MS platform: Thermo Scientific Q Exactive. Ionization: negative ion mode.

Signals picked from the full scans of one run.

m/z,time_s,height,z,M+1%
248.973,698,6.3e4,-,-
112.040,698,5.4e4,-,-
199.097,698,5.0e4,-,-
96.960,698,4.9e4,-,-
206.010,698,4.5e4,-,-
183.974,698,4.4e4,-,-
139.051,698,4.3e4,-,-
208.985,699,4.3e5,-,-
281.107,699,2.8e5,1,16
232.038,699,2.7e5,-,-
334.137,699,2.7e5,-,-
327.063,699,2.6e5,-,-
76.970,699,1.6e5,-,-
271.004,699,1.4e5,-,-
116.056,699,1.4e5,-,-
181.966,699,1.3e5,-,-
258.083,699,1.3e5,-,-
482.123,699,1.1e5,-,-
81.045,699,9.9e4,-,-
108.029,699,9.4e4,-,-
79.957,699,8.2e4,-,-
234.035,699,7.9e4,-,-
425.123,699,7.7e4,-,-
132.045,699,4.8e4,-,-
180.038,699,4.7e4,-,-
129.019,699,4.2e4,-,-
213.015,699,4.2e4,-,-
117.115,701,1.4e5,-,-
103.003,701,1.0e5,-,-
313.119,701,9.8e4,-,-
297.145,701,8.2e4,-,-
294.029,701,7.2e4,-,-
105.019,701,6.6e4,-,-
395.082,701,6.4e4,-,-
251.097,701,6.3e4,-,-
463.107,701,6.1e4,-,-
171.041,701,5.7e4,-,-
414.129,701,5.5e4,-,-
145.050,701,5.4e4,-,-
560.164,701,5.0e4,-,-
127.897,702,4.2e5,-,-
202.048,702,2.8e5,-,-
393.086,702,2.0e5,-,-
274.061,702,2.0e5,-,-
155.082,702,1.6e5,-,-
319.127,702,1.4e5,-,-
214.048,702,9.4e4,-,-
398.123,702,9.1e4,-,-
100.933,702,8.4e4,-,-
125.035,702,8.3e4,-,-
137.892,702,7.5e4,-,-
212.834,702,7.4e4,-,-
220.971,702,7.1e4,-,-
235.181,702,6.7e4,-,-
215.014,702,6.1e4,-,-
190.039,702,5.4e4,-,-
315.141,702,5.4e4,-,-
157.050,702,5.3e4,-,-
379.091,702,5.3e4,-,-
221.800,702,5.2e4,-,-
251.067,702,5.1e4,-,-
127.040,702,4.9e4,-,-
214.833,702,4.6e4,-,-
196.025,702,4.1e4,-,-
159.102,702,4.0e4,-,-
379.112,703,3.5e5,-,-
233.150,703,2.6e5,-,-
156.064,703,2.5e5,-,-
135.894,703,2.4e5,-,-
254.106,703,1.9e5,-,-
315.113,703,1.8e5,-,-
292.033,703,1.6e5,-,-
236.105,703,1.5e5,-,-
92.928,703,1.3e5,-,-
99.926,703,1.2e5,-,-
192.061,703,1.2e5,-,-
349.091,703,1.1e5,-,-
236.096,703,1.1e5,-,-
221.154,703,1.0e5,-,-
120.016,703,1.0e5,-,-
232.050,703,1.0e5,-,-
168.066,703,9.0e4,-,-
331.118,703,8.1e4,-,-
415.067,703,7.7e4,-,-
352.093,703,7.1e4,-,-
236.063,703,6.1e4,-,-
252.978,703,6.1e4,-,-
210.015,703,6.0e4,-,-
218.103,703,5.1e4,-,-
289.108,703,4.9e4,-,-
180.030,703,4.9e4,-,-
263.082,703,4.7e4,-,-
351.087,703,4.7e4,-,-
123.858,703,4.4e4,-,-
205.004,703,4.3e4,-,-
101.006,703,4.1e4,-,-
485.089,703,4.0e4,-,-
166.983,705,1.6e5,-,-
200.054,705,1.1e5,-,-
215.837,705,1.1e5,-,-
247.990,705,9.6e4,-,-
95.980,705,8.5e4,-,-
225.051,705,8.3e4,-,-
215.997,705,7.5e4,-,-
176.983,705,6.0e4,-,-
96.009,705,5.4e4,-,-
260.007,705,5.2e4,-,-
177.030,705,4.9e4,-,-
146.082,705,4.7e4,-,-
119.976,705,4.6e4,-,-
217.836,705,4.0e4,-,-
173.056,706,2.6e5,-,-
238.067,706,1.3e5,-,-
94.925,706,1.2e5,-,-
215.032,706,1.1e5,-,-
157.098,706,1.1e5,-,-
356.171,706,1.0e5,-,-
173.004,706,8.7e4,-,-
139.043,706,7.4e4,-,-
176.027,706,6.9e4,-,-
170.082,706,6.8e4,-,-
122.024,706,6.8e4,-,-
329.152,706,6.4e4,-,-
295.125,706,5.3e4,-,-
534.151,706,5.3e4,-,-
262.028,706,5.1e4,-,-
232.979,706,5.0e4,-,-
159.066,706,4.6e4,-,-
127.051,706,4.5e4,-,-
320.028,706,4.5e4,-,-
304.039,706,4.4e4,-,-
458.070,706,4.3e4,-,-
283.021,706,4.2e4,-,-
482.114,706,4.1e4,-,-
171.066,708,2.1e5,-,-
154.947,708,2.0e5,-,-
174.030,708,1.9e5,-,-
127.076,708,8.7e4,-,-
121.014,708,7.6e4,-,-
164.035,708,6.5e4,-,-
242.051,708,6.3e4,-,-
78.919,708,6.1e4,-,-
96.977,708,6.0e4,-,-
80.917,708,5.9e4,-,-
327.181,708,4.6e4,-,-
186.077,708,4.0e4,-,-
222.015,709,1.8e5,-,-
114.056,709,9.7e4,-,-
195.906,709,9.2e4,-,-
132.900,709,8.7e4,-,-
280.077,709,6.3e4,-,-
209.934,709,5.7e4,-,-
176.983,709,5.4e4,-,-
136.893,709,5.1e4,-,-
352.213,709,4.2e4,-,-
119.947,710,2.9e5,-,-
225.015,710,2.8e5,-,-
210.931,710,1.7e5,-,-
250.981,710,1.4e5,-,-
166.014,712,8.4e4,-,-
208.934,713,4.5e5,-,-
278.000,713,2.2e5,-,-
139.999,713,6.5e4,-,-
224.056,713,6.4e4,-,-
141.071,713,6.0e4,-,-
286.912,713,5.6e4,-,-
201.049,715,8.9e4,-,-
188.905,715,5.4e4,-,-
172.958,716,3.8e5,-,-
165.019,716,2.8e5,-,-
196.994,716,1.4e5,-,-
236.953,718,1.7e5,-,-
181.009,718,1.5e5,-,-
204.970,718,9.0e4,-,-
313.931,718,8.8e4,-,-
246.981,718,6.4e4,-,-
101.981,718,5.2e4,-,-
272.883,718,5.0e4,-,-
320.047,718,4.8e4,-,-
232.924,718,4.5e4,-,-
99.006,719,2.8e5,-,-
187.097,719,1.2e5,-,-
347.140,720,8.8e4,-,-
143.991,720,8.5e4,-,-
348.139,722,3.6e5,1,9
143.021,722,5.1e4,-,-
116.111,723,3.5e5,-,-
118.969,723,6.7e4,-,-
72.993,725,2.5e5,-,-
116.972,725,1.9e5,-,-
91.031,725,1.6e5,-,-
285.001,725,1.5e5,-,-
160.089,725,1.3e5,-,-
225.053,725,5.8e4,-,-
192.958,725,4.4e4,-,-
127.001,725,4.1e4,-,-
74.999,726,2.7e5,-,-
312.988,726,1.1e5,-,-
289.050,726,8.8e4,-,-
207.058,726,8.7e4,-,-
240.155,726,5.6e4,-,-
331.097,726,4.5e4,-,-
475.133,728,8.6e4,-,-
283.141,728,8.4e4,-,-
299.006,728,6.9e4,-,-
534.222,728,5.4e4,-,-
197.093,728,4.1e4,-,-
470.228,729,3.8e5,1,9
104.034,729,3.6e5,-,-
143.023,729,3.6e5,-,-
94.038,729,1.7e5,-,-
205.051,729,1.4e5,-,-
158.939,729,1.2e5,-,-
219.009,729,1.1e5,-,-
469.224,729,7.9e4,-,-
158.033,729,6.4e4,-,-
261.083,729,6.0e4,-,-
267.000,729,5.6e4,-,-
225.026,729,4.3e4,-,-
91.003,729,4.3e4,-,-
118.004,729,4.3e4,-,-
345.015,729,4.2e4,-,-
247.946,730,2.0e5,-,-
116.111,730,1.8e5,-,-
88.039,730,8.7e4,-,-
219.945,730,5.9e4,-,-
159.023,730,4.5e4,-,-
137.986,730,4.5e4,-,-
334.127,732,2.8e5,-,-
303.158,732,8.8e4,-,-
200.087,732,7.3e4,-,-
380.152,732,6.6e4,-,-
330.114,732,6.5e4,-,-
243.972,732,5.8e4,-,-
259.076,733,4.4e5,-,-
301.151,733,1.2e5,-,-
242.052,733,8.8e4,-,-
480.262,733,8.7e4,-,-
130.059,733,6.6e4,-,-
154.123,733,6.3e4,-,-
225.054,735,2.5e5,-,-
246.065,735,1.1e5,-,-
116.034,735,1.1e5,-,-
484.243,735,9.5e4,-,-
199.055,735,9.0e4,-,-
251.097,735,8.2e4,-,-
331.182,735,6.8e4,-,-
215.033,736,2.6e5,-,-
223.157,736,2.4e5,-,-
219.009,736,2.2e5,-,-
365.146,736,1.8e5,-,-
171.102,736,1.6e5,-,-
232.077,736,1.5e5,-,-
413.116,736,1.4e5,-,-
270.092,736,1.3e5,-,-
382.145,736,1.1e5,-,-
136.102,736,9.4e4,-,-
156.030,736,8.0e4,-,-
265.002,736,7.9e4,-,-
136.991,736,6.6e4,-,-
123.005,737,4.3e5,-,-
105.004,737,3.1e5,-,-
184.152,737,2.3e5,-,-
183.994,737,2.3e5,-,-
371.386,737,2.1e5,-,-
161.045,737,1.8e5,-,-
211.072,737,1.7e5,-,-
275.108,737,1.5e5,-,-
327.088,737,1.4e5,-,-
201.071,737,1.4e5,-,-
350.155,737,1.4e5,-,-
249.068,737,1.4e5,-,-
200.020,737,1.2e5,-,-
180.059,737,1.1e5,-,-
136.001,737,1.0e5,-,-
90.046,737,8.5e4,-,-
154.123,737,8.3e4,-,-
543.191,737,8.2e4,-,-
305.023,737,7.7e4,-,-
283.053,737,4.1e4,-,-
118.082,739,4.4e5,-,-
243.090,739,4.3e5,-,-
123.092,739,3.9e5,-,-
167.135,739,3.3e5,-,-
105.072,739,2.9e5,-,-
219.046,739,2.5e5,-,-
71.013,739,2.3e5,-,-
149.113,739,2.1e5,-,-
564.233,739,1.6e5,-,-
159.077,739,1.6e5,-,-
75.063,739,1.5e5,-,-
116.032,739,1.4e5,-,-
165.059,739,1.3e5,-,-
407.136,739,1.1e5,-,-
118.051,739,1.1e5,-,-
116.025,739,1.1e5,-,-
138.067,739,9.1e4,-,-
93.040,739,8.0e4,-,-
244.215,739,7.9e4,-,-
128.004,739,6.9e4,-,-
220.153,739,4.0e4,-,-
166.996,740,3.9e5,-,-
88.039,740,3.0e5,-,-
149.112,740,2.3e5,-,-
239.077,741,4.0e5,-,-
281.107,741,3.3e5,-,-
223.155,741,1.9e5,-,-
308.128,741,9.4e4,-,-
147.048,741,8.6e4,-,-
222.054,741,8.0e4,-,-
379.378,741,7.5e4,-,-
218.043,741,7.4e4,-,-
107.053,741,4.8e4,-,-
117.033,743,4.3e5,-,-
369.153,743,3.7e5,-,-
182.066,743,3.0e5,-,-
370.931,743,2.9e5,-,-
365.139,743,2.3e5,-,-
113.024,743,2.2e5,-,-
430.177,743,2.1e5,-,-
156.066,743,1.3e5,-,-
277.087,743,1.3e5,-,-
343.065,743,1.2e5,-,-
168.066,743,1.1e5,-,-
217.029,743,9.4e4,-,-
343.074,743,8.7e4,-,-
279.058,743,8.5e4,-,-
232.013,743,6.5e4,-,-
326.097,743,4.7e4,-,-
479.259,744,4.1e5,-,-
267.079,744,3.8e5,-,-
104.062,744,3.7e5,-,-
77.015,744,3.7e5,-,-
316.171,744,3.5e5,-,-
186.077,744,3.4e5,-,-
86.051,744,2.8e5,-,-
119.035,744,2.5e5,1,13
261.092,744,2.4e5,-,-
278.118,744,2.3e5,-,-
222.943,744,2.1e5,-,-
228.082,744,2.0e5,-,-
130.041,744,1.9e5,-,-
107.042,744,1.8e5,-,-
393.141,744,1.5e5,-,-
152.055,744,1.5e5,-,-
222.057,744,1.4e5,-,-
138.056,744,1.2e5,-,-
143.035,744,1.1e5,-,-
287.090,744,9.6e4,-,-
353.149,744,8.4e4,-,-
563.229,744,7.8e4,-,-
397.155,744,7.8e4,-,-
76.028,746,2.1e5,-,-
99.027,746,2.0e5,-,-
151.059,746,1.9e5,-,-
229.066,746,1.6e5,-,-
453.162,746,1.4e5,-,-
136.024,746,1.4e5,-,-
174.037,746,1.3e5,-,-
230.078,746,1.2e5,-,-
307.113,746,1.2e5,-,-
378.910,746,1.2e5,-,-
181.054,746,9.8e4,-,-
243.972,746,9.5e4,-,-
345.161,746,8.8e4,-,-
121.041,746,8.8e4,-,-
368.149,746,7.3e4,-,-
219.945,746,4.9e4,-,-
183.060,747,3.2e5,-,-
156.027,747,2.0e5,-,-
184.153,747,2.0e5,-,-
227.201,747,1.5e5,-,-
371.390,747,1.4e5,-,-
242.087,747,1.0e5,-,-
136.103,747,9.8e4,-,-
402.161,747,8.6e4,-,-
72.993,748,3.8e5,-,-
106.041,748,2.5e5,1,13
152.046,748,2.0e5,-,-
377.139,748,1.9e5,-,-
243.082,748,1.9e5,-,-
564.224,748,1.7e5,-,-
214.072,748,1.3e5,-,-
137.027,748,1.2e5,-,-
108.029,748,1.1e5,-,-
248.198,748,9.1e4,-,-
159.085,748,7.0e4,-,-
273.103,748,6.2e4,-,-
154.124,748,6.2e4,-,-
89.070,748,4.9e4,-,-
381.149,750,3.1e5,-,-
317.117,750,1.6e5,-,-
134.036,750,1.0e5,-,-
149.024,750,7.9e4,-,-
185.114,750,7.9e4,-,-
137.986,750,5.5e4,-,-
400.155,750,5.2e4,-,-
127.040,750,5.0e4,-,-
96.009,750,4.7e4,-,-
158.126,750,4.5e4,-,-
